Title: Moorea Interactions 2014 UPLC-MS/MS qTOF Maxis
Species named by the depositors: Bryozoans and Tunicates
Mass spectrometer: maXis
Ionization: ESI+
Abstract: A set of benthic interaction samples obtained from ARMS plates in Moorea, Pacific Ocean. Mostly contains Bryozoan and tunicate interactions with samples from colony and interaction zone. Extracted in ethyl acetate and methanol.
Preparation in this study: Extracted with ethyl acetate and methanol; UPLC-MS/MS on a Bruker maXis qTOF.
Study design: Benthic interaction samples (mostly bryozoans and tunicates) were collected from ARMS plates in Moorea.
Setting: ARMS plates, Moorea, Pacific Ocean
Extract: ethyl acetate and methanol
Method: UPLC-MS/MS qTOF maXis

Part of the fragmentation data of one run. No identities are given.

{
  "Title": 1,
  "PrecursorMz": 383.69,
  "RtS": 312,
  "mz_array": [383.70, 336.37, 332.57, 329.87, 275.92, 270.52, 269.49, 256.80, 230.55, 124.84],
  "intensity_array": [100, 32, 37, 32, 37, 33, 36, 40, 33, 33]
}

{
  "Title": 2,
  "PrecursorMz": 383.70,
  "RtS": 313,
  "mz_array": [383.69, 321.00, 317.85, 296.79, 272.46, 259.48, 253.59, 250.52, 238.53, 228.56],
  "intensity_array": [100, 31, 22, 22, 26, 23, 27, 23, 21, 23]
}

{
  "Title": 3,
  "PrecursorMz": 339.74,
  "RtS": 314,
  "mz_array": [339.74, 321.05, 301.65, 280.47, 254.47, 239.86, 204.57, 154.83, 150.69, 140.80],
  "intensity_array": [100, 25, 24, 24, 23, 22, 21, 21, 27, 21]
}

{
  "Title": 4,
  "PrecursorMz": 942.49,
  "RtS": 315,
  "mz_array": [942.50, 942.44, 889.42, 827.44, 749.47, 689.58, 654.73, 436.53, 47.11, 45.69],
  "intensity_array": [100, 25, 23, 32, 26, 32, 27, 28, 34, 24]
}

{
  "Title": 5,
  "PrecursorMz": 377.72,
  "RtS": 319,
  "mz_array": [377.72, 327.37, 295.44, 291.41, 272.46, 271.82, 241.86, 236.73, 212.58, 205.81],
  "intensity_array": [60, 50, 54, 74, 52, 49, 100, 54, 49, 63]
}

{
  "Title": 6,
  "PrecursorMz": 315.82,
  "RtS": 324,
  "mz_array": [315.82, 313.84, 256.50, 255.86, 244.51, 195.26, 142.86, 123.34, 105.92, 99.92],
  "intensity_array": [72, 49, 58, 100, 56, 50, 49, 47, 48, 49]
}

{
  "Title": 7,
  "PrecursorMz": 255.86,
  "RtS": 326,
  "mz_array": [255.86, 252.77, 234.58, 194.60, 186.63, 149.49, 142.86, 138.39, 64.32, 63.31],
  "intensity_array": [100, 11, 11, 12, 11, 11, 11, 11, 13, 11]
}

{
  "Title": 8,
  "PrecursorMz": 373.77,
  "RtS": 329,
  "mz_array": [373.77, 352.36, 334.32, 312.85, 311.83, 290.50, 272.45, 252.51, 205.67, 99.89],
  "intensity_array": [53, 48, 40, 46, 100, 41, 45, 42, 43, 46]
}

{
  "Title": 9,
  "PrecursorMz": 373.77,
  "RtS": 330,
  "mz_array": [373.77, 358.67, 313.84, 311.82, 299.42, 290.44, 276.65, 254.25, 192.72, 76.26],
  "intensity_array": [48, 34, 38, 100, 35, 34, 38, 43, 33, 34]
}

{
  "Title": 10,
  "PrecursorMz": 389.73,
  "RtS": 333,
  "mz_array": [389.73, 386.62, 328.81, 327.79, 326.64, 299.43, 269.49, 164.73, 148.78, 136.70],
  "intensity_array": [45, 43, 41, 100, 43, 41, 49, 44, 45, 45]
}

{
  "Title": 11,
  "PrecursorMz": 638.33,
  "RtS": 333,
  "mz_array": [461.59, 460.54, 450.10, 444.62, 438.50, 437.50, 436.50, 365.58, 245.77, 226.58],
  "intensity_array": [7, 7, 7, 9, 21, 27, 100, 8, 8, 7]
}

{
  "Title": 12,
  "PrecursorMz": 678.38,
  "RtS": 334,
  "mz_array": [678.38, 502.44, 436.49, 436.21, 314.38, 302.27, 284.61, 146.88, 134.84, 116.91],
  "intensity_array": [100, 19, 46, 18, 18, 16, 21, 20, 21, 17]
}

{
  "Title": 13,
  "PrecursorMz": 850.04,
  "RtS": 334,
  "mz_array": [668.13, 618.21, 438.50, 438.45, 437.50, 436.58, 436.50, 275.46, 118.78, 89.41],
  "intensity_array": [12, 12, 18, 13, 37, 17, 100, 14, 14, 18]
}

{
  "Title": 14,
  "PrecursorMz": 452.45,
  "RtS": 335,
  "mz_array": [452.45, 440.65, 373.36, 320.37, 244.75, 188.69, 182.77, 138.97, 103.94, 96.95],
  "intensity_array": [47, 42, 48, 50, 43, 44, 46, 44, 100, 49]
}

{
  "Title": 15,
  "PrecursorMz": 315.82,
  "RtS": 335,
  "mz_array": [296.74, 296.44, 295.24, 272.46, 263.23, 248.55, 204.81, 183.79, 152.30, 105.92],
  "intensity_array": [55, 51, 44, 53, 48, 48, 69, 44, 51, 100]
}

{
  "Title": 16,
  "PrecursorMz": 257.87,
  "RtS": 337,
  "mz_array": [253.56, 252.55, 237.57, 218.59, 212.74, 183.78, 151.13, 108.93, 84.81, 48.57],
  "intensity_array": [51, 51, 37, 100, 39, 44, 49, 39, 36, 47]
}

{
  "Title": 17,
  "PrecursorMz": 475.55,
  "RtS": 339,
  "mz_array": [417.58, 416.57, 328.36, 327.95, 317.40, 298.67, 290.42, 183.79, 106.92, 103.94],
  "intensity_array": [83, 87, 58, 67, 58, 62, 63, 62, 58, 100]
}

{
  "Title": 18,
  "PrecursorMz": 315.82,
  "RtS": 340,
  "mz_array": [315.82, 269.85, 247.03, 166.28, 138.31, 132.85, 105.92, 104.90, 103.84, 82.88],
  "intensity_array": [100, 98, 43, 32, 58, 34, 45, 37, 36, 31]
}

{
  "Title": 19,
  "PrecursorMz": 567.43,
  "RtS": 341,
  "mz_array": [436.50, 392.27, 390.23, 372.60, 308.56, 183.78, 136.92, 133.89, 77.95, 66.68],
  "intensity_array": [48, 31, 24, 24, 23, 100, 35, 26, 31, 30]
}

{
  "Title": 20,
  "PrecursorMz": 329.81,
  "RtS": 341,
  "mz_array": [329.81, 311.83, 284.41, 260.49, 244.73, 236.57, 225.68, 157.29, 118.89, 105.92],
  "intensity_array": [100, 30, 17, 18, 26, 19, 18, 19, 17, 31]
}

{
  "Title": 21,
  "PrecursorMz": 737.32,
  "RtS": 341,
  "mz_array": [593.80, 589.44, 470.20, 438.50, 437.55, 437.50, 436.50, 400.95, 220.57, 103.94],
  "intensity_array": [9, 11, 10, 25, 12, 43, 100, 10, 9, 11]
}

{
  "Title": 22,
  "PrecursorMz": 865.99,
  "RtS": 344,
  "mz_array": [455.45, 454.44, 453.76, 453.61, 453.45, 452.45, 452.21, 451.31, 414.69, 372.12],
  "intensity_array": [8, 10, 3, 8, 37, 100, 3, 3, 3, 4]
}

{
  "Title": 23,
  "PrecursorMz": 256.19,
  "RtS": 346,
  "mz_array": [240.56, 239.89, 232.60, 182.37, 178.15, 156.78, 138.31, 136.02, 109.85, 106.92],
  "intensity_array": [58, 75, 51, 67, 55, 54, 59, 58, 53, 100]
}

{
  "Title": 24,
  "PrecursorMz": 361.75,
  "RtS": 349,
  "mz_array": [361.75, 313.81, 270.85, 269.85, 262.19, 210.16, 149.30, 105.25, 85.21, 83.93],
  "intensity_array": [30, 65, 23, 100, 13, 13, 13, 16, 12, 13]
}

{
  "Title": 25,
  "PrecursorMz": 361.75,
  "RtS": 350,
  "mz_array": [361.75, 313.81, 290.43, 270.86, 269.85, 161.86, 148.82, 134.13, 131.89, 81.39],
  "intensity_array": [25, 49, 20, 50, 100, 20, 20, 22, 46, 21]
}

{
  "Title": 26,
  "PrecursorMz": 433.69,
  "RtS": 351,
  "mz_array": [433.69, 430.61, 429.20, 371.75, 342.54, 327.80, 327.39, 292.63, 287.64, 160.88],
  "intensity_array": [100, 32, 32, 66, 29, 95, 31, 36, 29, 28]
}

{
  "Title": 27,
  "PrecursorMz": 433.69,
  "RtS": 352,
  "mz_array": [433.70, 390.69, 348.46, 338.33, 327.79, 283.39, 273.45, 265.86, 177.84, 134.42],
  "intensity_array": [100, 62, 53, 49, 74, 59, 49, 50, 55, 58]
}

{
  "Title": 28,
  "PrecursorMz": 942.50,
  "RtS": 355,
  "mz_array": [942.50, 843.98, 802.57, 751.97, 743.52, 642.86, 628.60, 625.14, 603.28, 422.54],
  "intensity_array": [100, 61, 48, 44, 32, 32, 32, 33, 56, 30]
}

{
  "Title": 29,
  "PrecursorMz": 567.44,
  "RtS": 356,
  "mz_array": [396.56, 379.72, 216.57, 208.81, 183.78, 131.88, 112.83, 103.95, 82.72, 58.77],
  "intensity_array": [26, 24, 26, 28, 100, 31, 25, 39, 29, 32]
}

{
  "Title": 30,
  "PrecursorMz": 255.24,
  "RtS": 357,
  "mz_array": [249.55, 234.57, 208.59, 200.61, 158.99, 154.70, 147.30, 138.31, 127.97, 102.99],
  "intensity_array": [56, 100, 38, 36, 38, 38, 40, 39, 35, 41]
}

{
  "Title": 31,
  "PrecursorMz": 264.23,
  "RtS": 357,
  "mz_array": [255.92, 223.57, 198.65, 192.65, 183.78, 166.28, 162.69, 144.84, 138.31, 129.32],
  "intensity_array": [42, 42, 53, 48, 100, 71, 58, 44, 50, 46]
}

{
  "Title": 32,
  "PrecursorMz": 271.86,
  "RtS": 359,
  "mz_array": [269.88, 229.88, 212.58, 157.94, 155.93, 138.31, 130.34, 118.73, 113.81, 51.40],
  "intensity_array": [73, 33, 31, 100, 44, 33, 39, 30, 29, 30]
}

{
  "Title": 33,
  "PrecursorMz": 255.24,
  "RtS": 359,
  "mz_array": [252.55, 236.56, 234.59, 216.59, 198.62, 194.79, 183.77, 136.79, 132.67, 126.84],
  "intensity_array": [100, 50, 72, 63, 49, 54, 52, 52, 55, 50]
}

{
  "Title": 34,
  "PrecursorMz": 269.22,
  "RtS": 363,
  "mz_array": [252.56, 184.78, 172.87, 166.79, 166.29, 157.29, 138.31, 129.32, 120.33, 103.91],
  "intensity_array": [55, 56, 60, 55, 72, 55, 61, 100, 65, 59]
}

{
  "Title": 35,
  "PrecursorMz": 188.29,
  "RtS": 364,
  "mz_array": [165.32, 164.83, 156.82, 155.83, 155.35, 146.84, 143.87, 138.76, 135.82, 128.86],
  "intensity_array": [94, 83, 67, 87, 68, 76, 100, 76, 78, 68]
}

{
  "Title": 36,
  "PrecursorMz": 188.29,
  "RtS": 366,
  "mz_array": [174.70, 166.82, 165.33, 164.82, 161.81, 153.98, 147.83, 146.84, 143.47, 120.84],
  "intensity_array": [47, 55, 100, 46, 45, 55, 61, 44, 59, 44]
}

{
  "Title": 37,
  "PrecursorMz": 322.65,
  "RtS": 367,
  "mz_array": [322.64, 276.21, 275.22, 247.78, 245.73, 208.75, 166.28, 147.71, 118.09, 99.38],
  "intensity_array": [100, 50, 55, 49, 50, 48, 79, 50, 49, 52]
}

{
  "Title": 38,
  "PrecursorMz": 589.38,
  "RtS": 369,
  "mz_array": [530.41, 459.54, 458.52, 410.66, 279.72, 172.86, 146.75, 103.94, 77.99, 57.83],
  "intensity_array": [46, 57, 82, 36, 42, 42, 100, 37, 47, 38]
}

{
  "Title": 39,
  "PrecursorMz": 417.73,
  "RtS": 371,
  "mz_array": [417.72, 355.87, 355.79, 326.73, 281.10, 255.85, 190.76, 118.90, 59.21, 55.75],
  "intensity_array": [69, 25, 36, 25, 25, 26, 42, 100, 26, 29]
}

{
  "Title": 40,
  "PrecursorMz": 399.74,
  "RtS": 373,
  "mz_array": [399.74, 397.73, 379.75, 339.81, 337.85, 337.81, 337.67, 335.79, 304.42, 166.09],
  "intensity_array": [100, 45, 43, 48, 23, 67, 23, 88, 28, 26]
}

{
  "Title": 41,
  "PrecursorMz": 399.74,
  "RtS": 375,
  "mz_array": [399.75, 397.73, 339.82, 337.80, 335.79, 317.82, 286.18, 220.51, 157.97, 138.84],
  "intensity_array": [57, 100, 75, 85, 47, 43, 40, 41, 40, 46]
}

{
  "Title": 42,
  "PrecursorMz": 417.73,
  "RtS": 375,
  "mz_array": [417.72, 359.29, 356.78, 355.78, 281.46, 216.77, 164.83, 139.75, 129.32, 105.96],
  "intensity_array": [100, 41, 57, 77, 42, 41, 45, 39, 44, 38]
}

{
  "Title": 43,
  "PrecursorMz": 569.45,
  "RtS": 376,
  "mz_array": [510.64, 510.47, 502.72, 490.49, 461.76, 435.96, 310.70, 183.78, 103.94, 97.92],
  "intensity_array": [25, 29, 22, 25, 23, 22, 21, 100, 47, 23]
}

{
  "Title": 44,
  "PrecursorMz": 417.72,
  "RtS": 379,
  "mz_array": [417.73, 400.75, 356.79, 355.84, 355.78, 312.83, 311.83, 267.87, 119.28, 114.54],
  "intensity_array": [67, 15, 16, 17, 72, 18, 100, 19, 17, 17]
}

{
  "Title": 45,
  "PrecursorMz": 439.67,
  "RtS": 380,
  "mz_array": [439.67, 435.66, 378.27, 370.57, 356.79, 284.50, 265.86, 157.29, 104.79, 98.82],
  "intensity_array": [100, 9, 10, 19, 10, 9, 22, 11, 11, 9]
}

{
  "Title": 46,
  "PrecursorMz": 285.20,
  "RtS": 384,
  "mz_array": [237.73, 166.28, 162.69, 157.29, 148.30, 138.31, 131.31, 112.81, 108.93, 103.95],
  "intensity_array": [28, 47, 40, 100, 29, 75, 28, 36, 47, 32]
}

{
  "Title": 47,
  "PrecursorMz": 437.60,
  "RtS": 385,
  "mz_array": [422.55, 370.59, 365.61, 265.85, 256.70, 255.86, 237.12, 200.15, 139.83, 103.94],
  "intensity_array": [75, 100, 71, 90, 71, 71, 70, 66, 73, 62]
}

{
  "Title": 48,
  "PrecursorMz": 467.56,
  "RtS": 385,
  "mz_array": [465.65, 415.01, 405.31, 401.54, 371.59, 312.77, 296.83, 266.44, 167.81, 110.89],
  "intensity_array": [100, 36, 38, 39, 38, 59, 38, 38, 37, 38]
}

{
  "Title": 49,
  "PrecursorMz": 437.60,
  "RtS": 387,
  "mz_array": [378.26, 340.49, 306.42, 284.85, 283.85, 266.86, 265.86, 157.29, 154.77, 59.21],
  "intensity_array": [21, 18, 16, 23, 39, 27, 100, 15, 18, 15]
}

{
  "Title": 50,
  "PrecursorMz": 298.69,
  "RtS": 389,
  "mz_array": [253.29, 212.60, 205.72, 157.94, 140.70, 139.30, 138.31, 126.32, 124.80, 106.92],
  "intensity_array": [67, 54, 52, 52, 50, 55, 100, 51, 78, 50]
}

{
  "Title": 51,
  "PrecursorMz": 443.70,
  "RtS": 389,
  "mz_array": [443.70, 436.50, 434.78, 382.75, 381.76, 337.80, 266.69, 160.39, 103.94, 82.61],
  "intensity_array": [93, 21, 17, 33, 100, 62, 19, 18, 17, 20]
}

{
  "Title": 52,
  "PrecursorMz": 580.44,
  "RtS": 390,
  "mz_array": [580.45, 549.30, 526.27, 394.65, 378.68, 368.28, 286.54, 272.56, 244.13, 65.76],
  "intensity_array": [100, 38, 41, 38, 43, 44, 38, 42, 50, 43]
}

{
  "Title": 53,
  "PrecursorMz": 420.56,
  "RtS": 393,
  "mz_array": [420.57, 400.52, 320.64, 283.98, 269.85, 246.67, 202.72, 146.75, 140.87, 90.91],
  "intensity_array": [83, 45, 85, 44, 43, 49, 47, 100, 47, 43]
}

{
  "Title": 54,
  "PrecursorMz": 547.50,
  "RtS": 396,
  "mz_array": [484.49, 406.66, 400.66, 373.59, 368.39, 330.10, 308.42, 266.77, 183.78, 103.94],
  "intensity_array": [22, 17, 19, 17, 17, 20, 18, 19, 100, 27]
}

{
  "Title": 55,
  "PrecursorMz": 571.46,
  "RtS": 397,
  "mz_array": [370.58, 296.76, 293.70, 292.71, 272.05, 271.69, 183.78, 183.24, 103.97, 80.91],
  "intensity_array": [22, 37, 23, 69, 28, 22, 100, 27, 25, 23]
}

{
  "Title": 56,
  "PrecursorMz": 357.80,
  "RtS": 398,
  "mz_array": [357.79, 355.78, 337.80, 266.80, 244.10, 222.53, 186.72, 183.78, 116.88, 51.40],
  "intensity_array": [100, 56, 27, 24, 24, 24, 24, 22, 27, 26]
}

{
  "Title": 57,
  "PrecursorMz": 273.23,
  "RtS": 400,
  "mz_array": [260.25, 257.63, 236.78, 234.58, 170.83, 157.28, 138.31, 120.33, 96.91, 53.39],
  "intensity_array": [73, 53, 52, 100, 51, 69, 67, 52, 54, 50]
}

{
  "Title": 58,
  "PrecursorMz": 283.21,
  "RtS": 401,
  "mz_array": [256.72, 243.02, 222.70, 215.55, 203.84, 203.27, 202.77, 148.29, 138.31, 134.84],
  "intensity_array": [90, 84, 98, 95, 91, 97, 100, 83, 91, 93]
}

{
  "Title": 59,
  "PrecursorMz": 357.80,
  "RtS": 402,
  "mz_array": [357.80, 339.81, 305.46, 189.19, 152.82, 151.74, 141.83, 136.71, 106.92, 105.92],
  "intensity_array": [100, 46, 38, 34, 31, 32, 38, 32, 32, 31]
}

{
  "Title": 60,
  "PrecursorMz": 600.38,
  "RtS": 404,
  "mz_array": [473.65, 420.62, 372.01, 341.76, 340.76, 266.84, 260.62, 186.13, 172.83, 103.94],
  "intensity_array": [17, 18, 20, 20, 100, 24, 17, 18, 18, 17]
}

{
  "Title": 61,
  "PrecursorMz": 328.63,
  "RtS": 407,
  "mz_array": [310.59, 309.81, 290.20, 274.69, 245.98, 236.65, 183.79, 166.28, 157.29, 131.79],
  "intensity_array": [41, 41, 53, 54, 42, 48, 44, 100, 97, 58]
}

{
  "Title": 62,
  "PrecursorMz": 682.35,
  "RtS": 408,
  "mz_array": [682.35, 638.28, 590.41, 409.52, 322.71, 312.70, 280.82, 268.63, 262.74, 198.66],
  "intensity_array": [100, 64, 21, 23, 24, 21, 21, 24, 20, 24]
}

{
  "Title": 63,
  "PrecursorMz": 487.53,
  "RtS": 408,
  "mz_array": [487.58, 446.58, 444.56, 428.16, 418.51, 389.74, 382.55, 214.79, 176.71, 122.85],
  "intensity_array": [59, 59, 67, 90, 90, 53, 49, 45, 100, 46]
}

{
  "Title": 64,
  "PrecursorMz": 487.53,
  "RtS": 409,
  "mz_array": [487.58, 446.61, 445.56, 444.56, 430.16, 364.72, 350.31, 327.82, 303.18, 160.82],
  "intensity_array": [82, 56, 66, 100, 54, 54, 58, 58, 58, 61]
}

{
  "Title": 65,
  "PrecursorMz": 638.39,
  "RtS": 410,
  "mz_array": [638.40, 636.37, 581.32, 580.32, 470.12, 404.55, 284.49, 206.67, 188.84, 185.79],
  "intensity_array": [100, 17, 13, 32, 14, 13, 14, 13, 13, 14]
}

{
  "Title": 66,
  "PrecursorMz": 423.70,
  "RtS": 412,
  "mz_array": [423.70, 420.52, 331.62, 320.86, 249.76, 240.53, 226.13, 146.89, 139.81, 137.88],
  "intensity_array": [100, 18, 18, 18, 20, 18, 23, 18, 19, 20]
}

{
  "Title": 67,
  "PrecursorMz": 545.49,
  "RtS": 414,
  "mz_array": [545.49, 487.51, 486.50, 456.72, 340.77, 340.32, 294.36, 183.78, 103.94, 82.70],
  "intensity_array": [22, 46, 100, 24, 23, 22, 25, 24, 46, 26]
}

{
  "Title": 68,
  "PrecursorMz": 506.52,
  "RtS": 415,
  "mz_array": [506.52, 448.53, 404.60, 381.07, 373.03, 366.73, 234.76, 216.74, 209.78, 122.92],
  "intensity_array": [100, 18, 16, 17, 17, 22, 21, 15, 16, 14]
}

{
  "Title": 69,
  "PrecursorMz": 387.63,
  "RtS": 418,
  "mz_array": [384.67, 316.49, 262.80, 217.16, 210.73, 180.76, 178.80, 175.82, 170.76, 109.92],
  "intensity_array": [100, 43, 44, 56, 42, 42, 46, 40, 41, 46]
}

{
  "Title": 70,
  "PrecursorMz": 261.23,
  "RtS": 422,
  "mz_array": [236.57, 235.57, 216.60, 191.84, 180.70, 155.68, 154.69, 149.23, 126.77, 108.89],
  "intensity_array": [82, 88, 82, 90, 98, 96, 100, 86, 88, 94]
}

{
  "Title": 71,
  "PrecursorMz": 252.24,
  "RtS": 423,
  "mz_array": [249.75, 236.57, 234.59, 231.07, 230.53, 194.64, 176.63, 171.66, 136.71, 102.76],
  "intensity_array": [41, 42, 56, 55, 53, 55, 42, 41, 100, 44]
}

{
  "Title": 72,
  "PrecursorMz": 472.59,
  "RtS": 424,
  "mz_array": [472.59, 470.56, 421.57, 415.74, 374.66, 370.69, 359.58, 253.78, 224.72, 206.74],
  "intensity_array": [100, 21, 17, 16, 19, 20, 16, 19, 15, 18]
}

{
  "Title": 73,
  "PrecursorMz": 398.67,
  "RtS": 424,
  "mz_array": [398.67, 305.41, 303.12, 234.55, 139.85, 134.87, 133.86, 132.89, 67.22, 45.16],
  "intensity_array": [100, 36, 33, 36, 36, 34, 34, 37, 34, 35]
}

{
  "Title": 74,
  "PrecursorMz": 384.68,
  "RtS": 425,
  "mz_array": [384.68, 338.30, 323.80, 304.08, 295.87, 291.45, 238.65, 234.06, 161.84, 151.35],
  "intensity_array": [100, 26, 22, 22, 24, 22, 21, 21, 20, 20]
}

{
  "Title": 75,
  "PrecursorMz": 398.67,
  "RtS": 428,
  "mz_array": [398.67, 358.59, 324.51, 279.18, 276.55, 242.74, 216.70, 135.89, 129.90, 74.52],
  "intensity_array": [100, 22, 26, 29, 22, 23, 26, 22, 25, 22]
}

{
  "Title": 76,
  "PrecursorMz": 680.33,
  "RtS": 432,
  "mz_array": [680.33, 678.33, 677.21, 676.21, 662.34, 660.26, 526.47, 244.83, 186.81, 85.46],
  "intensity_array": [100, 64, 34, 40, 35, 25, 33, 25, 24, 24]
}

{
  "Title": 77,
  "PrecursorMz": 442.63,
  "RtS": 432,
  "mz_array": [442.63, 293.84, 234.02, 201.26, 196.82, 180.83, 170.87, 150.28, 101.05, 63.72],
  "intensity_array": [100, 15, 16, 15, 17, 29, 16, 17, 15, 14]
}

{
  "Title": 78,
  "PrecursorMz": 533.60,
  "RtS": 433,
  "mz_array": [533.61, 530.55, 529.54, 411.71, 375.65, 366.61, 327.15, 255.85, 194.69, 180.77],
  "intensity_array": [100, 96, 39, 37, 37, 40, 44, 65, 40, 40]
}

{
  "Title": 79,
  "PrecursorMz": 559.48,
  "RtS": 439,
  "mz_array": [500.49, 301.73, 288.46, 269.85, 203.82, 136.91, 105.88, 103.94, 98.08, 76.19],
  "intensity_array": [100, 55, 59, 60, 46, 41, 46, 41, 42, 50]
}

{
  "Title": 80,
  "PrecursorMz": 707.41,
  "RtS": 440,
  "mz_array": [707.42, 628.93, 628.39, 595.81, 571.77, 443.02, 376.62, 354.70, 340.76, 293.66],
  "intensity_array": [100, 29, 29, 28, 32, 31, 30, 29, 31, 29]
}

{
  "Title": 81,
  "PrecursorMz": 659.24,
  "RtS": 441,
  "mz_array": [659.24, 323.67, 322.67, 301.77, 292.79, 245.38, 242.74, 198.83, 183.77, 108.93],
  "intensity_array": [93, 64, 100, 68, 56, 59, 68, 90, 79, 89]
}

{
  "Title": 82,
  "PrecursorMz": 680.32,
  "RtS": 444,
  "mz_array": [680.32, 678.32, 527.47, 526.47, 403.60, 386.57, 353.71, 352.70, 346.64, 158.87],
  "intensity_array": [100, 43, 30, 49, 25, 26, 30, 98, 29, 24]
}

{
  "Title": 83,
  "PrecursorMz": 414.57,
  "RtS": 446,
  "mz_array": [366.63, 366.60, 331.69, 330.68, 313.71, 312.70, 276.57, 171.40, 162.68, 138.30],
  "intensity_array": [39, 99, 40, 100, 49, 41, 36, 33, 38, 35]
}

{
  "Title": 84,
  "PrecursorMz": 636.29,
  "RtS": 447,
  "mz_array": [636.30, 634.36, 581.33, 580.31, 352.70, 302.72, 301.73, 170.38, 148.34, 143.85],
  "intensity_array": [63, 38, 65, 100, 60, 53, 68, 36, 39, 42]
}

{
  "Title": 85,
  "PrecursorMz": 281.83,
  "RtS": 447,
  "mz_array": [252.60, 236.65, 185.60, 171.82, 149.85, 130.80, 121.90, 110.94, 107.88, 71.63],
  "intensity_array": [47, 48, 45, 53, 100, 46, 48, 43, 50, 44]
}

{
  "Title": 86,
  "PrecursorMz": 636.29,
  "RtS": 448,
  "mz_array": [634.36, 581.31, 580.31, 524.34, 445.22, 392.46, 353.71, 352.70, 302.72, 301.73],
  "intensity_array": [46, 34, 100, 45, 27, 31, 36, 55, 29, 64]
}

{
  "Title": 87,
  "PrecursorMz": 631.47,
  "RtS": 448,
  "mz_array": [434.48, 369.75, 368.74, 354.71, 352.70, 302.72, 301.73, 288.46, 108.93, 60.61],
  "intensity_array": [12, 19, 23, 12, 25, 26, 100, 12, 12, 13]
}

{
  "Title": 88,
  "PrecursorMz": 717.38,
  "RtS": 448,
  "mz_array": [391.67, 388.63, 387.63, 386.56, 362.64, 342.07, 338.75, 325.76, 324.76, 183.78],
  "intensity_array": [23, 41, 100, 18, 19, 21, 30, 22, 63, 55]
}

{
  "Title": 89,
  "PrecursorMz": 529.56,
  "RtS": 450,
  "mz_array": [529.56, 392.17, 290.59, 277.47, 271.83, 252.70, 228.87, 227.87, 160.94, 110.94],
  "intensity_array": [42, 13, 16, 14, 13, 13, 32, 100, 13, 14]
}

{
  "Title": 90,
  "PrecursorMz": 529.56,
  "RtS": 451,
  "mz_array": [529.56, 410.64, 392.24, 339.69, 309.65, 255.69, 241.54, 229.87, 228.87, 227.87],
  "intensity_array": [95, 13, 13, 14, 13, 15, 13, 22, 21, 100]
}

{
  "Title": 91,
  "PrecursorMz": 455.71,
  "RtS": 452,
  "mz_array": [455.71, 426.64, 295.74, 294.72, 282.81, 217.86, 199.88, 184.02, 155.74, 73.81],
  "intensity_array": [48, 21, 19, 33, 68, 35, 100, 19, 19, 22]
}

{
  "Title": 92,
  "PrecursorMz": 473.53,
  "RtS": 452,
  "mz_array": [473.53, 471.66, 361.57, 262.54, 237.77, 219.78, 201.80, 164.82, 148.82, 139.82],
  "intensity_array": [53, 25, 41, 24, 37, 43, 100, 26, 25, 24]
}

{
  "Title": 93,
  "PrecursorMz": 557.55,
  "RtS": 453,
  "mz_array": [557.55, 538.50, 500.82, 381.70, 255.85, 248.74, 213.15, 126.14, 122.92, 94.93],
  "intensity_array": [100, 27, 34, 36, 98, 26, 28, 30, 29, 30]
}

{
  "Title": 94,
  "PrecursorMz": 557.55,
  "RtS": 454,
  "mz_array": [557.55, 553.38, 482.56, 478.61, 477.56, 302.77, 276.77, 256.86, 255.85, 174.85],
  "intensity_array": [76, 41, 43, 53, 39, 44, 37, 100, 78, 38]
}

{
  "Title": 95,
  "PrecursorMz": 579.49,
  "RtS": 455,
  "mz_array": [579.49, 575.58, 453.18, 398.20, 372.62, 312.36, 286.64, 210.81, 207.79, 118.90],
  "intensity_array": [100, 17, 18, 17, 28, 17, 17, 17, 17, 18]
}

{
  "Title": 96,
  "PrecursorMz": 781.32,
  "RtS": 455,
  "mz_array": [745.36, 419.54, 406.65, 388.67, 373.42, 330.10, 190.84, 183.78, 97.90, 66.42],
  "intensity_array": [36, 36, 39, 54, 37, 39, 38, 100, 35, 45]
}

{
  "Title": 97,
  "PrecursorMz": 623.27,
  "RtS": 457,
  "mz_array": [623.42, 623.27, 620.41, 560.41, 559.41, 502.52, 489.05, 436.74, 323.09, 226.59],
  "intensity_array": [34, 45, 45, 72, 100, 32, 29, 29, 28, 28]
}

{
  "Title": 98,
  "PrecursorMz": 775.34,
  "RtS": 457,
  "mz_array": [775.38, 611.33, 591.63, 532.44, 419.81, 366.73, 185.78, 183.78, 183.69, 136.89],
  "intensity_array": [25, 19, 17, 17, 17, 17, 19, 100, 19, 18]
}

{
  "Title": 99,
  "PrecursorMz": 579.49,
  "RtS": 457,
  "mz_array": [579.49, 561.86, 463.04, 434.15, 296.38, 248.79, 246.76, 194.81, 154.76, 110.28],
  "intensity_array": [100, 25, 25, 24, 24, 27, 24, 24, 26, 24]
}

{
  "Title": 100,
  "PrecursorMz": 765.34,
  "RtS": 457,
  "mz_array": [765.33, 564.30, 437.56, 426.59, 418.63, 386.67, 294.67, 184.78, 183.78, 104.85],
  "intensity_array": [31, 27, 29, 29, 30, 40, 26, 28, 100, 28]
}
